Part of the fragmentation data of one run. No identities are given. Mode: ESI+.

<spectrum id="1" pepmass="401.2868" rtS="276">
<mz_values>123.0781 172.9439 185.1235 200.1666 211.1167 307.1478 333.1559 399.2305 399.3113 401.2863</mz_values>
<intensity_values>8 7 7 7 9 12 9 17 12 100</intensity_values>
</spectrum>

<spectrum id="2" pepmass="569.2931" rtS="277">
<mz_values>143.1051 251.1303 526.6136 535.3190 553.3407 566.3006 566.3760 567.3184 567.3572 569.2942</mz_values>
<intensity_values>16 11 8 8 9 12 13 28 12 100</intensity_values>
</spectrum>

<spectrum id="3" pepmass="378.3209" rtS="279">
<mz_values>97.0984 125.0813 178.0531 210.1352 213.1025 221.1100 242.2472 286.2713 376.2218 378.3210</mz_values>
<intensity_values>15 10 11 12 16 10 14 25 12 100</intensity_values>
</spectrum>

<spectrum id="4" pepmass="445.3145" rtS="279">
<mz_values>121.1033 141.0867 165.1285 227.1266 255.1547 417.2325 427.2672 443.2560 443.3300 445.3131</mz_values>
<intensity_values>10 8 11 9 9 9 8 14 7 100</intensity_values>
</spectrum>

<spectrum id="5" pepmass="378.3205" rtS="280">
<mz_values>133.0862 158.1077 232.9444 242.2442 279.1534 280.2377 282.2757 286.2703 361.2974 378.3232</mz_values>
<intensity_values>16 7 7 13 7 7 7 16 12 100</intensity_values>
</spectrum>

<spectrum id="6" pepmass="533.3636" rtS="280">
<mz_values>184.0761 245.1376 361.1994 373.2248 500.3080 515.3239 518.3112 531.2411 531.3146 533.3657</mz_values>
<intensity_values>43 12 13 12 12 13 13 11 40 100</intensity_values>
</spectrum>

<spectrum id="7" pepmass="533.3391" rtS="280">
<mz_values>129.0901 184.0736 365.2081 373.2254 387.2369 496.3270 515.3227 518.3164 531.2571 531.2978</mz_values>
<intensity_values>43 93 40 44 79 36 100 36 69 82</intensity_values>
</spectrum>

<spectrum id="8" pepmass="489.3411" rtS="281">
<mz_values>181.1168 244.8800 301.1890 343.1739 472.2699 478.6989 486.2808 487.2381 487.2934 489.3362</mz_values>
<intensity_values>7 7 8 8 10 8 10 18 57 100</intensity_values>
</spectrum>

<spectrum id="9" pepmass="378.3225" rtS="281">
<mz_values>88.0790 107.0723 127.1176 133.0755 195.1197 242.2529 330.3025 361.3036 365.7702 378.3197</mz_values>
<intensity_values>9 12 13 10 21 14 17 12 9 100</intensity_values>
</spectrum>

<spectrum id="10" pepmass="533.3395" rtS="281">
<mz_values>175.1106 184.0731 227.1277 355.2176 369.2284 518.3353 519.3326 531.2645 531.3171 531.3685</mz_values>
<intensity_values>18 56 17 18 18 29 16 21 100 20</intensity_values>
</spectrum>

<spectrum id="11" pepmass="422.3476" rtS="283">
<mz_values>95.0928 171.1212 182.1501 186.1362 239.1494 330.3010 366.1465 368.2284 420.2675 422.3465</mz_values>
<intensity_values>7 7 7 7 7 10 6 7 15 100</intensity_values>
</spectrum>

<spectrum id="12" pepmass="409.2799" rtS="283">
<mz_values>145.0331 171.1364 172.1420 178.1436 192.1151 223.1348 259.1345 301.1186 407.2443 407.3248</mz_values>
<intensity_values>9 100 15 10 10 14 9 9 32 10</intensity_values>
</spectrum>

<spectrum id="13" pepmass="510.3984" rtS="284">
<mz_values>162.9933 168.0637 176.1271 267.1646 333.1587 493.3751 507.2537 507.3275 508.2968 510.4011</mz_values>
<intensity_values>11 12 15 15 16 26 33 12 13 100</intensity_values>
</spectrum>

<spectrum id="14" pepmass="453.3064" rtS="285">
<mz_values>89.0576 95.0479 171.1374 172.1413 185.1182 301.2981 437.3451 450.3903 451.2595 451.3558</mz_values>
<intensity_values>10 9 100 12 12 9 9 11 20 13</intensity_values>
</spectrum>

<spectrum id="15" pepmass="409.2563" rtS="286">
<mz_values>99.0425 137.0997 171.1366 183.1288 397.7473 406.3153 407.2379 407.3216 407.3577 409.2585</mz_values>
<intensity_values>14 9 33 11 11 9 13 17 21 100</intensity_values>
</spectrum>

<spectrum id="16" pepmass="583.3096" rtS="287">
<mz_values>139.0711 171.1364 211.0988 256.1217 283.1623 395.2022 409.2265 580.3422 581.2966 583.3099</mz_values>
<intensity_values>3 3 5 3 3 4 4 5 6 100</intensity_values>
</spectrum>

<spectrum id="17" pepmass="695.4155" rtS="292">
<mz_values>184.0744 187.0727 189.1157 283.1213 369.2823 615.6947 692.3965 693.3527 693.4205 695.4183</mz_values>
<intensity_values>7 6 6 6 6 6 9 7 20 100</intensity_values>
</spectrum>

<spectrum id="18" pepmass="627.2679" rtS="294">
<mz_values>245.0716 263.0745 457.1712 577.3687 623.0382 624.0349 624.3171 625.0436 625.3172 627.2624</mz_values>
<intensity_values>14 13 15 16 15 100 21 14 24 35</intensity_values>
</spectrum>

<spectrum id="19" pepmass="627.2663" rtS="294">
<mz_values>245.9329 360.1720 542.0093 624.0349 624.3009 624.3587 625.0496 625.3173 625.3729 627.2693</mz_values>
<intensity_values>12 13 16 100 53 13 18 27 13 30</intensity_values>
</spectrum>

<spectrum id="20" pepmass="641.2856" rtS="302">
<mz_values>227.1270 245.0740 263.0813 301.0989 415.2439 437.2075 453.1821 471.1833 639.3418 641.2866</mz_values>
<intensity_values>28 31 37 13 12 13 72 29 32 100</intensity_values>
</spectrum>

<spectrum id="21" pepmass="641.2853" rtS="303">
<mz_values>227.0603 227.1303 245.0741 263.0808 335.2201 453.1824 471.1883 639.3291 639.3855 641.2875</mz_values>
<intensity_values>14 30 46 17 11 37 31 10 14 100</intensity_values>
</spectrum>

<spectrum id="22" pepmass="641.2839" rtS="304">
<mz_values>227.0405 227.0557 227.1277 245.0703 246.0738 453.1782 471.1909 639.2969 639.3630 641.2769</mz_values>
<intensity_values>9 8 23 14 9 19 16 11 14 100</intensity_values>
</spectrum>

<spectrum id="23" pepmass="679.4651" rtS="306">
<mz_values>227.1268 365.2321 437.2216 453.2637 493.2393 660.3632 677.3153 677.4081 677.4431 679.4646</mz_values>
<intensity_values>19 17 16 17 17 17 24 26 31 100</intensity_values>
</spectrum>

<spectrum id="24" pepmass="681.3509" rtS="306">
<mz_values>184.0735 211.0962 308.1617 367.2119 661.1915 677.4326 678.3340 679.3597 679.4629 681.3511</mz_values>
<intensity_values>12 10 11 11 10 10 14 16 100 89</intensity_values>
</spectrum>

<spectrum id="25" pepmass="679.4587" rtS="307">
<mz_values>283.2022 311.2323 365.1794 421.1116 421.2528 676.4036 677.3109 677.3716 677.4235 679.4642</mz_values>
<intensity_values>6 8 6 7 8 10 11 22 26 100</intensity_values>
</spectrum>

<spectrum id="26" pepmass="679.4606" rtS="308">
<mz_values>184.0751 227.1300 286.1401 369.2623 376.2217 676.3960 676.4807 677.2936 677.3775 679.4620</mz_values>
<intensity_values>17 19 13 12 12 20 11 14 35 100</intensity_values>
</spectrum>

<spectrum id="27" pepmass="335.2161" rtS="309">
<mz_values>95.0871 133.0851 135.0419 151.0990 204.1538 264.0905 301.1037 311.1561 333.2071 335.2171</mz_values>
<intensity_values>6 5 3 5 4 3 6 3 9 100</intensity_values>
</spectrum>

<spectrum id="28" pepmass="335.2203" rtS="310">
<mz_values>85.0649 113.0984 121.0695 135.0824 183.1783 233.1553 283.1097 333.2057 333.2497 335.2183</mz_values>
<intensity_values>3 2 2 2 2 2 3 10 3 100</intensity_values>
</spectrum>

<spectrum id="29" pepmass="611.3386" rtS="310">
<mz_values>117.0655 224.1486 328.1038 385.2224 393.2249 415.2536 428.3564 608.3122 609.3345 611.3384</mz_values>
<intensity_values>10 11 13 13 15 10 11 18 40 100</intensity_values>
</spectrum>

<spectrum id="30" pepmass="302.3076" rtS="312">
<mz_values>83.0849 145.0650 178.0905 183.1078 199.1545 223.0528 246.9825 267.2892 271.1416 302.3055</mz_values>
<intensity_values>8 7 8 8 10 11 8 8 8 100</intensity_values>
</spectrum>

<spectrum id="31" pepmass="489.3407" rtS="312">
<mz_values>133.0637 167.1057 181.1245 299.1571 478.5132 486.2811 487.2659 487.3182 487.3684 489.3448</mz_values>
<intensity_values>8 10 8 7 7 8 39 46 8 100</intensity_values>
</spectrum>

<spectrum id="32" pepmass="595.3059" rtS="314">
<mz_values>125.0975 210.0484 309.1586 323.1946 351.1796 477.6931 592.3199 593.3293 593.3613 595.3086</mz_values>
<intensity_values>10 14 10 11 10 10 20 23 40 100</intensity_values>
</spectrum>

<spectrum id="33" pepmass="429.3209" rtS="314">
<mz_values>118.0590 119.0809 135.1111 140.0159 148.1146 181.1431 231.0077 357.1986 427.2901 429.3216</mz_values>
<intensity_values>13 16 11 12 12 11 11 11 12 100</intensity_values>
</spectrum>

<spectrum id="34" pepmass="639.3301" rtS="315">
<mz_values>163.1444 433.2158 451.2196 565.2786 614.2153 636.3764 636.4402 637.3163 637.3918 639.3345</mz_values>
<intensity_values>11 14 23 12 12 32 16 29 21 100</intensity_values>
</spectrum>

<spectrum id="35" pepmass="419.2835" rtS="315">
<mz_values>110.9712 120.0818 219.1243 248.1253 314.3926 340.1597 386.1836 401.2441 417.2308 417.2661</mz_values>
<intensity_values>76 84 58 58 73 80 58 58 100 91</intensity_values>
</spectrum>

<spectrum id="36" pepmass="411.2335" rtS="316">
<mz_values>153.0898 163.1559 256.1605 307.1722 379.2339 409.1606 409.2297 409.2530 409.3266 411.2355</mz_values>
<intensity_values>6 6 6 6 6 7 6 6 11 100</intensity_values>
</spectrum>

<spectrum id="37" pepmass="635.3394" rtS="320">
<mz_values>153.0910 227.1328 323.1956 339.1879 368.2493 475.2304 632.8732 633.3500 633.3897 635.3385</mz_values>
<intensity_values>5 7 6 5 5 5 5 12 9 100</intensity_values>
</spectrum>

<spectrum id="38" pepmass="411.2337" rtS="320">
<mz_values>133.0664 164.1222 179.0041 199.0586 211.1427 213.0972 278.1422 361.1900 409.3034 411.2346</mz_values>
<intensity_values>8 7 7 7 6 6 8 9 10 100</intensity_values>
</spectrum>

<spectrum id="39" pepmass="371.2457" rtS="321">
<mz_values>121.0594 189.1145 227.1286 247.9301 282.1526 298.0017 347.9931 356.2043 369.2251 369.2691</mz_values>
<intensity_values>33 47 28 45 31 28 28 39 100 33</intensity_values>
</spectrum>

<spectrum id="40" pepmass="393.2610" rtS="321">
<mz_values>93.0697 96.0439 156.0824 171.1184 198.7640 371.2238 375.0973 383.7175 391.2029 393.2583</mz_values>
<intensity_values>9 12 8 7 9 7 7 8 9 100</intensity_values>
</spectrum>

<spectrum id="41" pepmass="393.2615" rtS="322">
<mz_values>85.0678 121.0628 173.0826 185.0489 195.0990 255.0184 329.1809 391.1690 391.2520 393.2603</mz_values>
<intensity_values>6 9 8 7 11 6 6 7 9 100</intensity_values>
</spectrum>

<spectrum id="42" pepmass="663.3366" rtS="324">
<mz_values>184.0742 249.1088 263.2363 437.2175 475.2314 660.3184 660.4135 661.3933 661.4388 663.3346</mz_values>
<intensity_values>4 5 3 3 12 4 5 10 5 100</intensity_values>
</spectrum>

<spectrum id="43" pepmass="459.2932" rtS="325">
<mz_values>89.0575 130.0485 163.1481 175.1488 235.1279 363.2747 385.2462 439.2917 457.3062 459.2907</mz_values>
<intensity_values>3 4 3 4 4 4 4 5 7 100</intensity_values>
</spectrum>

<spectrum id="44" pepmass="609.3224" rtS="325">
<mz_values>211.0985 269.1476 351.2025 351.2398 357.2011 421.2169 606.4359 607.3369 607.4032 609.3282</mz_values>
<intensity_values>12 8 7 7 7 11 8 29 10 100</intensity_values>
</spectrum>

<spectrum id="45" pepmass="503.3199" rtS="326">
<mz_values>131.0844 171.0995 261.1673 311.2162 323.0823 454.3550 500.3340 501.2769 501.3202 503.3188</mz_values>
<intensity_values>3 3 3 3 2 2 3 5 8 100</intensity_values>
</spectrum>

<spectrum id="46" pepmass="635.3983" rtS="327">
<mz_values>323.1814 346.2466 361.1904 463.2434 632.3601 632.4288 632.4553 633.3427 633.4228 635.3978</mz_values>
<intensity_values>2 2 3 2 3 3 3 4 4 100</intensity_values>
</spectrum>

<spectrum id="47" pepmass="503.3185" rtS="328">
<mz_values>165.1280 199.1705 200.1728 430.2620 453.3066 453.3459 486.3186 501.2785 501.3199 503.3206</mz_values>
<intensity_values>3 3 3 2 3 3 2 3 10 100</intensity_values>
</spectrum>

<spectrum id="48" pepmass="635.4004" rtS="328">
<mz_values>138.0582 183.0918 211.0980 489.2605 547.3512 632.8206 633.2949 633.3239 633.4095 635.3982</mz_values>
<intensity_values>3 3 3 3 3 3 3 4 12 100</intensity_values>
</spectrum>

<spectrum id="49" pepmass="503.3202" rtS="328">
<mz_values>123.0768 125.0952 161.1341 253.1548 277.1873 453.3414 485.3234 501.3180 501.3970 503.3194</mz_values>
<intensity_values>5 4 4 4 4 4 8 15 5 100</intensity_values>
</spectrum>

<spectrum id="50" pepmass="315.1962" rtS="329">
<mz_values>131.0838 171.0798 187.1143 188.1113 199.1141 209.1241 213.1286 269.1925 279.2310 315.1975</mz_values>
<intensity_values>7 20 54 9 8 7 14 10 8 100</intensity_values>
</spectrum>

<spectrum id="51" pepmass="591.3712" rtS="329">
<mz_values>227.1279 279.1716 410.3358 419.2362 588.4197 588.4504 589.2885 589.3564 589.3857 591.3743</mz_values>
<intensity_values>4 4 4 4 4 7 6 7 13 100</intensity_values>
</spectrum>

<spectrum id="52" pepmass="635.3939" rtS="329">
<mz_values>107.1038 201.1171 249.1405 263.1271 361.2570 437.2147 617.3795 633.3577 633.4338 635.3992</mz_values>
<intensity_values>5 5 5 5 5 5 5 14 13 100</intensity_values>
</spectrum>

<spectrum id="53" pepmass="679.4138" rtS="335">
<mz_values>184.0743 467.2397 491.3113 516.8535 622.0424 640.3863 676.5466 677.3658 677.4841 679.4196</mz_values>
<intensity_values>10 3 13 4 4 3 3 25 8 100</intensity_values>
</spectrum>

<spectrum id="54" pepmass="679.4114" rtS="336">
<mz_values>99.0555 184.0757 291.1665 385.2388 395.2379 491.3115 676.4313 677.3763 677.4815 679.4182</mz_values>
<intensity_values>7 8 10 10 7 11 9 35 10 100</intensity_values>
</spectrum>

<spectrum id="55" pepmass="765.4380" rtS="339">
<mz_values>189.0953 263.0854 309.1720 401.2354 720.4520 746.4028 761.4168 762.4097 763.4238 765.4399</mz_values>
<intensity_values>12 12 16 14 16 12 13 24 47 100</intensity_values>
</spectrum>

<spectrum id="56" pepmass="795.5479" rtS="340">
<mz_values>181.0544 184.0694 285.1296 323.1917 352.1854 453.2489 792.4556 793.4159 793.4825 795.5432</mz_values>
<intensity_values>9 14 11 11 12 16 15 14 12 100</intensity_values>
</spectrum>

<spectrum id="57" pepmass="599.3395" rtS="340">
<mz_values>125.0965 373.1853 485.3075 517.3749 543.2479 555.3409 596.3151 596.3475 597.3360 599.3430</mz_values>
<intensity_values>16 11 32 27 9 10 12 9 17 100</intensity_values>
</spectrum>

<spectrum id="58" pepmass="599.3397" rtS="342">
<mz_values>133.0863 185.0424 188.1042 221.1322 485.3088 486.3113 555.3463 556.3545 596.2557 599.3389</mz_values>
<intensity_values>8 5 4 4 39 10 21 11 4 100</intensity_values>
</spectrum>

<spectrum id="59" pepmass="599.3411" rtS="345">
<mz_values>89.0583 255.0875 259.0839 299.0750 485.3087 486.3141 555.3470 556.3530 597.3353 599.3411</mz_values>
<intensity_values>3 4 3 6 17 6 15 6 2 100</intensity_values>
</spectrum>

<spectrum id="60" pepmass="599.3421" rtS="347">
<mz_values>185.0419 259.0815 299.0735 485.3051 486.3252 501.2670 517.3781 555.3530 556.3478 599.3399</mz_values>
<intensity_values>5 2 5 11 2 3 4 7 3 100</intensity_values>
</spectrum>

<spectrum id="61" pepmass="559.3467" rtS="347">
<mz_values>97.0265 115.0387 127.0404 145.0482 181.0517 241.0714 242.0752 259.0823 260.0885 541.3339</mz_values>
<intensity_values>6 8 9 15 10 47 9 100 11 8</intensity_values>
</spectrum>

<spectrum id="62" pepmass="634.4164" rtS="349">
<mz_values>136.0746 142.0873 154.0850 424.3438 454.3508 455.3539 472.3660 631.3415 631.4250 632.4380</mz_values>
<intensity_values>13 17 43 13 100 19 48 14 18 12</intensity_values>
</spectrum>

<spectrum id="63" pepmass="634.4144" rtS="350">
<mz_values>142.0882 154.0856 454.3520 455.3573 472.3645 517.2492 577.1342 631.3983 632.4103 632.4528</mz_values>
<intensity_values>47 50 100 32 37 13 13 12 14 18</intensity_values>
</spectrum>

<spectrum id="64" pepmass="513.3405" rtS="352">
<mz_values>139.1105 203.0511 211.2073 215.1252 352.2873 501.3136 510.3178 511.2913 511.3393 513.3382</mz_values>
<intensity_values>3 5 4 3 3 4 4 4 12 100</intensity_values>
</spectrum>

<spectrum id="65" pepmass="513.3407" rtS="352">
<mz_values>133.0896 165.1656 197.1948 203.0565 207.0999 263.2443 439.3537 511.1584 511.3372 513.3428</mz_values>
<intensity_values>3 3 3 3 3 4 2 3 9 100</intensity_values>
</spectrum>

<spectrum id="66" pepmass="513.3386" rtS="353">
<mz_values>169.1019 175.1458 181.0993 227.1049 244.1761 247.2507 313.2993 511.2617 511.3335 513.3401</mz_values>
<intensity_values>2 2 3 3 3 2 3 3 13 100</intensity_values>
</spectrum>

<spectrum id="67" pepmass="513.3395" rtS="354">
<mz_values>85.0636 123.0799 177.1128 355.2160 356.2119 407.3234 431.2928 511.3244 511.3672 513.3405</mz_values>
<intensity_values>3 3 4 4 4 3 4 12 4 100</intensity_values>
</spectrum>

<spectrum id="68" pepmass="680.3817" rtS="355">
<mz_values>135.0748 211.1470 259.1147 438.5341 665.4612 677.4016 677.4719 677.9038 678.4310 680.3770</mz_values>
<intensity_values>15 21 14 15 15 26 23 17 23 100</intensity_values>
</spectrum>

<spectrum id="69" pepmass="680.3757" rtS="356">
<mz_values>89.0606 105.0696 221.1378 265.1540 677.4058 677.4493 677.4836 677.8903 678.3788 680.3720</mz_values>
<intensity_values>13 22 17 13 15 21 14 39 25 100</intensity_values>
</spectrum>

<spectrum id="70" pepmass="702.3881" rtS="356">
<mz_values>105.0680 137.1291 197.1334 225.1335 606.4309 699.3987 699.4553 699.9080 700.4229 702.3848</mz_values>
<intensity_values>13 12 16 16 12 13 26 38 34 100</intensity_values>
</spectrum>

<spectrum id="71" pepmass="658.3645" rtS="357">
<mz_values>105.0703 235.1314 317.2081 365.1414 639.4325 655.3925 655.4523 655.9053 656.3771 658.3599</mz_values>
<intensity_values>22 18 29 15 14 24 16 16 23 100</intensity_values>
</spectrum>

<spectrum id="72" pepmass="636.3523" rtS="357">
<mz_values>105.0661 108.0883 133.0860 323.1786 356.2207 573.8234 633.3870 633.8671 634.3870 636.3531</mz_values>
<intensity_values>15 10 15 10 12 15 21 18 23 100</intensity_values>
</spectrum>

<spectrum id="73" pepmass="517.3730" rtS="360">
<mz_values>87.0437 184.0745 193.1238 215.0892 227.1291 499.3578 514.3627 515.3010 515.3553 517.3689</mz_values>
<intensity_values>11 12 9 34 10 12 12 14 98 100</intensity_values>
</spectrum>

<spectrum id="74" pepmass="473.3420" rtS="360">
<mz_values>130.0725 133.1061 159.1178 295.1665 450.1852 453.3445 455.3445 457.2973 471.3299 473.3428</mz_values>
<intensity_values>9 15 19 9 9 9 11 9 100 80</intensity_values>
</spectrum>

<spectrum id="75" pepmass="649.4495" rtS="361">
<mz_values>185.0708 313.2710 334.3903 349.1975 436.2829 469.3444 594.9803 647.3766 647.4352 649.4470</mz_values>
<intensity_values>5 6 6 7 6 5 7 9 32 100</intensity_values>
</spectrum>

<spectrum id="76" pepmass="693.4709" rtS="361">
<mz_values>227.1195 244.2817 267.1371 327.1882 387.2092 507.3178 690.4543 691.3563 691.4603 693.4705</mz_values>
<intensity_values>5 5 6 5 5 6 5 6 20 100</intensity_values>
</spectrum>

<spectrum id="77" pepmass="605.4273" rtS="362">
<mz_values>99.0839 185.1301 301.1418 409.1791 435.2055 456.4766 602.3859 603.3506 603.4073 605.4246</mz_values>
<intensity_values>4 4 4 4 5 4 5 14 25 100</intensity_values>
</spectrum>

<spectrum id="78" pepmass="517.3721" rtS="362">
<mz_values>133.0852 184.0756 227.1311 311.2589 373.1609 443.2307 514.3537 515.2520 515.3531 517.3721</mz_values>
<intensity_values>7 13 7 7 5 4 13 6 27 100</intensity_values>
</spectrum>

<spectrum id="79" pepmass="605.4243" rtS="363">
<mz_values>82.0319 97.0323 133.0851 163.1156 167.1083 427.3599 602.4510 603.3504 603.4061 605.4245</mz_values>
<intensity_values>3 3 7 3 5 5 4 7 21 100</intensity_values>
</spectrum>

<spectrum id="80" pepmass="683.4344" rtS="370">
<mz_values>89.0594 243.1199 331.1712 597.3321 598.3275 680.4018 681.3757 681.4240 681.5338 683.4306</mz_values>
<intensity_values>2 2 3 3 2 2 2 6 3 100</intensity_values>
</spectrum>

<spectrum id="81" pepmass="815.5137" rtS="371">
<mz_values>287.1441 303.1467 315.1071 518.9019 729.3975 729.4424 811.4559 811.5284 812.5523 815.5134</mz_values>
<intensity_values>3 3 2 2 4 2 3 5 4 100</intensity_values>
</spectrum>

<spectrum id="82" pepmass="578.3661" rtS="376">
<mz_values>89.0587 133.0866 177.1147 567.3744 567.8719 575.3575 575.4122 575.8795 576.4045 578.3651</mz_values>
<intensity_values>10 9 7 4 4 8 39 8 15 100</intensity_values>
</spectrum>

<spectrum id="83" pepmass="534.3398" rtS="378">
<mz_values>89.0599 133.0854 145.0479 177.1115 531.3316 531.3855 531.8319 531.8601 532.3883 534.3367</mz_values>
<intensity_values>9 8 6 8 11 29 5 5 17 100</intensity_values>
</spectrum>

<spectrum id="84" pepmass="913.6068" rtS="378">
<mz_values>133.0852 909.6540 910.6585 911.6650 913.6070</mz_values>
<intensity_values>1 4 2 1 100</intensity_values>
</spectrum>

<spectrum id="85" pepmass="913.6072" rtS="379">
<mz_values>909.6530 910.6607 913.6074</mz_values>
<intensity_values>3 1 100</intensity_values>
</spectrum>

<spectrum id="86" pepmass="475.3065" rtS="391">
<mz_values>89.0600 133.0852 177.1111 373.2148 472.2952 473.3451 475.3064</mz_values>
<intensity_values>6 7 5 5 5 100 64</intensity_values>
</spectrum>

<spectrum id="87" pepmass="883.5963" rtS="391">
<mz_values>133.0866 879.6450 880.6471 881.4830 881.5778 883.5970</mz_values>
<intensity_values>1 2 2 1 1 100</intensity_values>
</spectrum>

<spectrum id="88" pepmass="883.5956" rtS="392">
<mz_values>89.0584 133.0867 879.6488 880.6512 881.5805 883.5965</mz_values>
<intensity_values>1 1 2 2 1 100</intensity_values>
</spectrum>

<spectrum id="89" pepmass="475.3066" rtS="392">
<mz_values>89.0578 133.0854 144.0778 177.1119 373.2123 472.2975 472.7966 473.3433 475.3054</mz_values>
<intensity_values>7 7 3 3 5 5 5 52 100</intensity_values>
</spectrum>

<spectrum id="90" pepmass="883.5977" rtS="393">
<mz_values>89.0592 133.0832 879.5505 879.6464 880.6425 881.5770 883.5972</mz_values>
<intensity_values>1 1 1 3 1 1 100</intensity_values>
</spectrum>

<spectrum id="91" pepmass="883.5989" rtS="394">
<mz_values>89.0596 133.0856 177.1152 879.6502 880.6082 883.5974</mz_values>
<intensity_values>1 1 1 2 1 100</intensity_values>
</spectrum>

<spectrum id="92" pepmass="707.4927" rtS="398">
<mz_values>704.5435 707.4917</mz_values>
<intensity_values>1 100</intensity_values>
</spectrum>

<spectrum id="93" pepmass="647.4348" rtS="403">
<mz_values>259.0782 319.1013 419.2267 643.9189 644.4143 644.9006 644.9175 645.3907 645.4570 647.4346</mz_values>
<intensity_values>1 2 1 3 3 2 2 2 3 100</intensity_values>
</spectrum>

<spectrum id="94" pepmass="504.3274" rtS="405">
<mz_values>89.0591 102.0667 133.0852 177.1101 501.3746 501.8353 502.3822 504.3277</mz_values>
<intensity_values>16 4 14 8 78 6 35 100</intensity_values>
</spectrum>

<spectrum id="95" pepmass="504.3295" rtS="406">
<mz_values>85.0992 89.0586 133.0847 177.1093 221.1342 395.2261 501.3766 501.8187 502.3770 504.3275</mz_values>
<intensity_values>4 11 11 4 3 3 62 4 29 100</intensity_values>
</spectrum>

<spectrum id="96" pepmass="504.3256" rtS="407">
<mz_values>89.0598 99.1180 133.0845 177.1108 221.1386 395.2284 501.3750 501.8351 502.3798 504.3279</mz_values>
<intensity_values>11 3 11 7 4 4 51 3 23 100</intensity_values>
</spectrum>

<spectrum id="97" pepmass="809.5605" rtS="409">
<mz_values>184.0746 527.0862 805.5277 805.6014 806.5291 806.5742 806.6297 807.4629 807.5372 809.5596</mz_values>
<intensity_values>1 1 2 2 1 1 1 1 1 100</intensity_values>
</spectrum>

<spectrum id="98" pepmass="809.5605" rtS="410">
<mz_values>177.1096 184.0740 805.5179 805.6117 806.0029 806.5994 807.5365 809.5587</mz_values>
<intensity_values>1 1 1 1 1 1 1 100</intensity_values>
</spectrum>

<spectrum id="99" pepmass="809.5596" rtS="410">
<mz_values>805.5969 806.6158 807.4432 807.5364 809.5599</mz_values>
<intensity_values>2 1 1 1 100</intensity_values>
</spectrum>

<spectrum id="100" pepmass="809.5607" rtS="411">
<mz_values>805.6151 806.6130 807.5375 809.5602</mz_values>
<intensity_values>2 1 1 100</intensity_values>
</spectrum>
